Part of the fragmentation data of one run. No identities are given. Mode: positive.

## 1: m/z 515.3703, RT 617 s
513.3567 999
515.3680 826
512.3376 66
191.1022 62
480.2852 54
495.3428 44

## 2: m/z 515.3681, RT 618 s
515.3644 999
513.3544 764
235.0948 75
247.1318 54
512.3411 51
462.2628 45
500.3799 42
191.1004 38
340.2960 38
497.3268 38
459.2588 37
177.0898 37
262.1530 37
153.0769 36

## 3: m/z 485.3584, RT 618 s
485.3572 999
483.3408 183
155.0077 80
483.3954 80
443.2507 69
441.3267 67
235.2246 65
482.3560 64
175.1112 62
373.1696 60
368.7720 56
98.9863 52
138.0656 52
166.1308 52

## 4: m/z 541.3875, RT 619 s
541.3862 999
539.3695 427
79.0558 111
290.2039 85
286.1909 81
318.2158 81
233.1951 80
538.4001 80
161.1350 73
291.1349 68
219.1426 60
271.2065 55
398.4851 55
205.2018 54

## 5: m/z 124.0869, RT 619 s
124.0867 999
83.0585 43

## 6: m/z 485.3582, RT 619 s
485.3579 999
483.3423 164
135.1172 87
421.2975 84
140.0724 80
483.3081 64
482.3501 60
183.1126 58
105.0456 53
446.2473 53
225.0436 51
310.1166 51
112.1174 49
234.0890 49

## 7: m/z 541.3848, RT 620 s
541.3895 999
539.3725 270
539.3316 96
318.2205 56
262.1522 52
538.3484 51
283.2802 48
376.2966 45
316.2049 44
525.3835 43
123.1179 41
289.1869 41
436.3404 41
497.4001 41

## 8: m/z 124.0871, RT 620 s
124.0860 999
124.0386 414
123.0933 95
123.1136 39

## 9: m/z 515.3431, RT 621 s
513.3565 999
290.1857 76
318.2122 55
190.1274 50
317.1968 49
501.3985 48
191.1005 46
512.3456 46
262.1590 43
329.1640 43
163.1668 42
215.1824 42
247.1688 42
402.3018 42

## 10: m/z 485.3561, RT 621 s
485.3606 999
313.2726 92
235.1821 90
483.3375 90
454.2892 82
443.2609 77
289.1350 75
328.2311 71
464.2949 71
472.4000 65
148.9755 63
148.9948 61
441.3392 61
483.3765 61

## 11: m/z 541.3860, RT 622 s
541.3849 999
539.3730 388
538.2830 117
539.2917 79
319.2179 75
538.3500 70
421.2542 62
151.1153 61
524.3690 61
109.1032 59
140.1068 52
186.0920 52
173.1172 50
223.0623 50

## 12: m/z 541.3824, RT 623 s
541.3871 999
539.3680 474
538.2864 166
521.3207 63
538.4044 57
505.3731 55
318.2135 53
523.3794 52
101.0706 46
368.7100 45
457.7747 41
177.1300 39
260.1359 39
161.1309 38

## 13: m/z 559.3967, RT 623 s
559.3967 999
557.3865 540
557.4520 148
556.4471 92
83.0882 67
540.7509 65
556.4106 65
265.1057 62
539.3758 62
278.1560 59
521.4335 58
193.0843 54
236.1239 54
123.1193 53

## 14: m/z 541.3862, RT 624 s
541.3850 999
539.3701 565
318.2160 97
539.3214 54
477.3671 53
439.3407 46
523.3190 41
469.6569 38
259.2502 37
374.7490 37
217.1393 36
539.4532 36
245.1461 35
287.1742 35

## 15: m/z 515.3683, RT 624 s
513.3565 999
515.3687 748
290.1902 104
235.0959 85
163.0682 81
105.0698 73
234.0878 69
319.2275 64
462.2670 60
177.0906 59
197.0853 56
459.2815 51
137.1261 48
208.1004 48

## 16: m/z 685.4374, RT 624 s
685.4345 999
683.4863 261
683.4348 159
682.4750 144
187.1313 127
432.1872 109
184.0757 102
149.1371 99
352.2895 99
164.1184 97
325.2693 97
682.4232 97
665.4702 92
683.3737 89

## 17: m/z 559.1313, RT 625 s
559.1306 999
557.3795 512
557.4548 94
556.4164 78
224.0643 70
541.3801 46
225.0562 44
227.0385 41
357.0748 41
318.2131 39
539.3607 39
375.4275 35
223.1664 30
356.0733 29

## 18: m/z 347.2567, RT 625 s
347.2532 999
255.1380 52
137.0005 50
287.1584 50
169.0872 48
282.2550 44
321.2076 44
280.1208 38
196.1059 33
258.0607 33

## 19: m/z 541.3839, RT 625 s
541.3843 999
539.3757 292
538.3697 114
318.2171 69
300.0641 59
530.3582 46
264.1774 44
356.0801 44
189.1297 43
166.1021 41
373.1040 41
217.1061 39
452.4978 38
538.4391 38

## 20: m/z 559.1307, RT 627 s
559.1307 999
557.3800 356
557.3196 125
557.4614 109
556.3688 82
145.0984 53
418.3697 53
121.1036 52
279.2254 48
417.2444 48
126.0230 45
555.2468 44
175.1490 41
539.4487 41

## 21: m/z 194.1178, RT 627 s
194.1159 999
135.0405 265
177.1625 122
159.1186 70
125.9634 65
152.9314 54
135.0918 49

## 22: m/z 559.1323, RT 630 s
559.1337 999
557.3870 675
557.4637 293
172.1225 94
223.0740 80
279.2314 80
290.0953 73
556.4112 73
373.0913 71
189.1676 70
277.2195 68
433.2966 66
124.0995 63
285.2207 63

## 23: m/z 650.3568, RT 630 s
650.3632 999
647.4764 527
648.4561 407
467.7903 275
138.0562 235
569.3268 235
648.4119 223
647.4036 203
321.0527 186
186.0787 177
331.2163 169
631.4379 155
648.3637 152
629.4427 149

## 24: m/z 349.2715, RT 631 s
349.2710 999
347.2554 480
347.2939 32
320.7192 20

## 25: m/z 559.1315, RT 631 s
559.1302 999
557.3813 646
557.4565 256
539.3616 79
219.1401 75
163.1499 71
373.0978 71
336.2179 64
203.1801 63
261.1351 63
109.1065 58
287.0148 58
556.3676 57
203.1346 56

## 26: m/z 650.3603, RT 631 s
650.3630 999
647.4435 348
647.3896 185
648.4527 159
123.0777 143
365.1063 109
631.4779 103
488.3177 101
648.5168 101
554.4227 88
603.3965 88
145.1028 86
201.0101 82
647.5304 80

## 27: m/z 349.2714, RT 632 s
349.2704 999
347.2556 303
207.1434 23
217.1691 20
347.1923 20
110.9971 18
122.0068 17
199.8087 17
261.1166 17
269.1212 17
165.1284 16
287.2317 15
305.2537 15
221.1544 13

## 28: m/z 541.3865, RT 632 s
541.3810 999
539.3723 255
318.2179 65
245.1498 64
538.3922 52
397.3411 50
262.1511 49
260.1395 47
527.3886 42
521.3645 41
219.1378 41
373.1122 41
283.1679 40
319.2145 40

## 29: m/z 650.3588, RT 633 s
650.3617 999
647.4421 547
647.3895 317
135.1182 192
648.4518 174
467.7884 156
648.4037 143
168.0646 135
189.9265 133
559.4818 115
284.0843 107
144.0659 105
215.0231 105
172.1266 92

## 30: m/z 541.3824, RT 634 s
541.3825 999
539.3674 582
539.2929 69
318.2161 58
503.4133 47
234.0928 38
521.3622 36
319.2142 35
538.3837 34
239.1240 34
497.3103 34
538.2782 34
269.1603 33
525.4014 33

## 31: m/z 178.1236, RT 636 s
178.1206 999
119.0493 191
121.0651 103
132.9748 81

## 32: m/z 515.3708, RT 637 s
513.3553 999
515.3647 935
191.1059 91
497.3546 72
513.2319 62
498.3608 53
307.2538 49
455.3208 44

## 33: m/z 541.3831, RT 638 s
541.3830 999
539.3728 559
262.1552 61
95.0848 55
538.4066 50
538.3611 47
191.1044 44
505.4274 43
234.0904 40
523.3732 39
449.9414 38
324.2710 36
387.3251 36
524.3687 33

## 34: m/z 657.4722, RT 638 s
657.4678 999
655.4535 694
367.1429 128
204.0877 126
319.2635 126
95.0893 101
189.0923 89
638.4358 87
654.5327 82
185.1660 75
622.4505 75
655.5522 75
639.4657 73
138.1015 69

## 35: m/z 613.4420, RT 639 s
613.4415 999
611.4188 460
611.4998 203
597.4481 105
335.2148 88
610.4028 78
275.1303 76
598.4431 74
611.3262 74
125.0949 72
247.1326 72
304.3466 70
336.0099 68
97.1030 66

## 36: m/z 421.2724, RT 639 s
155.0114 999
267.2720 300
419.3201 205
419.3358 182
97.1003 167
167.1778 129
296.1736 125
203.1479 114
404.3090 114
407.3643 114
153.0515 110
273.2641 103
400.3224 103
98.9701 99

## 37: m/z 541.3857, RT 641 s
541.3842 999
539.3710 736
318.2130 67
262.1500 64
538.3923 52
538.3439 46
247.1334 43
233.2383 42
538.2980 40
255.2200 38
319.2227 38
539.2495 34
81.0552 33
122.0479 31

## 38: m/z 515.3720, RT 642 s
515.3684 999
513.3585 759
497.3606 80
499.3564 55
512.3648 52
499.4218 48
213.1233 37
175.0947 36
181.0847 36
246.1506 36
219.1051 35
233.1115 35
354.2388 35
187.1480 33

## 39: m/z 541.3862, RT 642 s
541.3810 999
539.3729 460
318.2144 98
247.1607 71
344.8965 51
234.0856 49
295.9933 49
290.1863 46
219.1351 45
527.3934 44
197.0897 41
246.1583 41
325.2820 41
201.0625 40

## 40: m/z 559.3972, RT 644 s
559.3925 999
557.4578 536
557.3824 428
556.4032 211
265.2156 76
257.2281 75
557.3232 75
369.3144 72
539.4366 72
149.1339 70
357.2789 68
147.1148 65
189.1739 63
221.1534 57

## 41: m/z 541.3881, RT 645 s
541.3827 999
539.3669 540
261.1486 72
302.2194 72
318.2071 49
397.1484 49
523.3734 48
389.0083 47
159.0507 44
234.0817 42
246.1601 42
270.1448 42
224.0614 39
225.1784 39

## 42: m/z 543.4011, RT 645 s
543.4015 999
541.3799 794
318.2178 157
540.3653 116
290.1835 91
221.1165 65
321.2382 62
320.2338 61
189.1264 59
245.1484 57
541.4790 53
143.0704 47
109.1065 42
219.1305 42

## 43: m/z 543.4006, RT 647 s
541.3859 999
543.4022 894
318.2186 127
541.3206 100
246.1625 72
540.3760 59
373.3227 56
262.1537 54
235.1299 52
290.1870 50
311.3105 48
541.4490 45
319.2220 42
524.3835 41

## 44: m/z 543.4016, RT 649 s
541.3849 999
543.3998 898
540.3661 194
318.2135 130
219.1445 82
191.1054 72
525.3858 61
541.2637 56
189.1275 53
405.2780 49
526.4016 49
277.1818 47
540.2940 45
237.0790 44

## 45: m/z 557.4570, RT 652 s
555.4056 999
557.4515 619
539.4500 146
159.1152 144
303.2347 110
377.3378 106
175.1085 99
423.3235 97
161.1313 92
554.4000 92
279.2413 90
554.5483 85
137.1303 77
104.0524 74

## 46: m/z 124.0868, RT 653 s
124.0878 999
79.0519 33

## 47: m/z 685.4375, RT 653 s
685.4329 999
683.4788 284
682.4479 122
374.1447 95
683.5469 93
256.1558 90
313.2027 86
187.1456 83
159.0941 81
404.7389 75
329.2613 74
108.0843 72
611.3416 72
303.2057 66

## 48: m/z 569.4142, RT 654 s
569.4172 999
567.3932 618
566.3768 227
567.3271 205
109.1019 157
567.4551 157
263.1951 123
566.4213 123
317.3007 121
217.1675 115
318.2176 115
184.0789 112
249.1232 101
392.7750 101

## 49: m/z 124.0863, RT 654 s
124.0863 999
102.9518 22

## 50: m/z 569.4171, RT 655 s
569.4185 999
567.4013 563
566.4561 161
229.1268 122
93.0679 115
119.0878 112
97.0298 107
205.1592 97
459.3915 94
290.2159 89
126.0509 87
253.1048 87
279.0689 87
290.1949 87

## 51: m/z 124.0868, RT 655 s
124.0869 999
115.9607 31

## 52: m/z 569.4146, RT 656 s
569.4149 999
567.4042 823
567.3565 213
217.1224 189
566.4120 158
265.2690 145
531.4219 118
551.4192 118
247.1657 116
257.1813 116
123.1182 113
195.2361 100
264.2676 100
201.1665 97

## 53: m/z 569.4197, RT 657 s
569.4135 999
567.3934 259
290.1856 152
104.1139 99
567.3040 97
566.3832 96
566.4563 94
317.2069 86
567.4580 86
239.1818 79
143.0901 77
380.7448 71
566.4204 67
346.2494 66

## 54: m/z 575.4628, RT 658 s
557.4553 999
573.4075 940
573.4430 914
389.3430 669
572.4306 626
131.0859 584
400.3394 525
163.0766 517
377.3326 491
161.1312 466
572.4015 466
223.1311 406
399.3439 398
558.4599 381

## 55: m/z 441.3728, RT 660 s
441.3763 999
177.1305 159
176.9891 117
439.2311 89
424.3436 86
163.1059 78
95.0879 73
387.3134 73
196.0096 68
233.1928 68
303.2634 68
439.3444 63
288.2197 60
395.2435 60

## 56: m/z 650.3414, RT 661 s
650.3426 999
366.1411 467
186.0760 372
647.4585 303
279.0014 267
648.4516 245
264.2731 214
367.1434 212
647.4051 178
144.0644 158
443.3876 156
81.0719 117
126.0539 113
559.4697 101

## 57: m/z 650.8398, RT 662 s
264.2681 999
647.4780 604
650.8435 579
648.4952 519
204.0859 497
366.1391 403
647.3834 369
279.0012 356
641.3286 321
168.0611 300
144.0643 283
424.0599 257
589.5182 206
186.0809 201

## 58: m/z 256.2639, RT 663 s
256.2656 999
81.0680 116
139.1533 96
83.0810 93

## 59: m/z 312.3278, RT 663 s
312.3300 999
310.3120 128
310.1083 117
277.2128 106
279.1609 90
307.0635 90
191.1080 87
155.1046 83
105.0347 79
256.2581 72
123.1068 60
281.1243 57
270.2622 49

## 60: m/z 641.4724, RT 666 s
641.4692 999
639.4529 320
639.5138 135
639.4088 112
638.4500 89
625.4900 88
318.2163 67
365.3752 58
263.2390 56
290.1772 55
538.3047 55
338.1782 54
382.1486 52
603.5054 52

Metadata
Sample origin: Mus musculus
MS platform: maXis
Study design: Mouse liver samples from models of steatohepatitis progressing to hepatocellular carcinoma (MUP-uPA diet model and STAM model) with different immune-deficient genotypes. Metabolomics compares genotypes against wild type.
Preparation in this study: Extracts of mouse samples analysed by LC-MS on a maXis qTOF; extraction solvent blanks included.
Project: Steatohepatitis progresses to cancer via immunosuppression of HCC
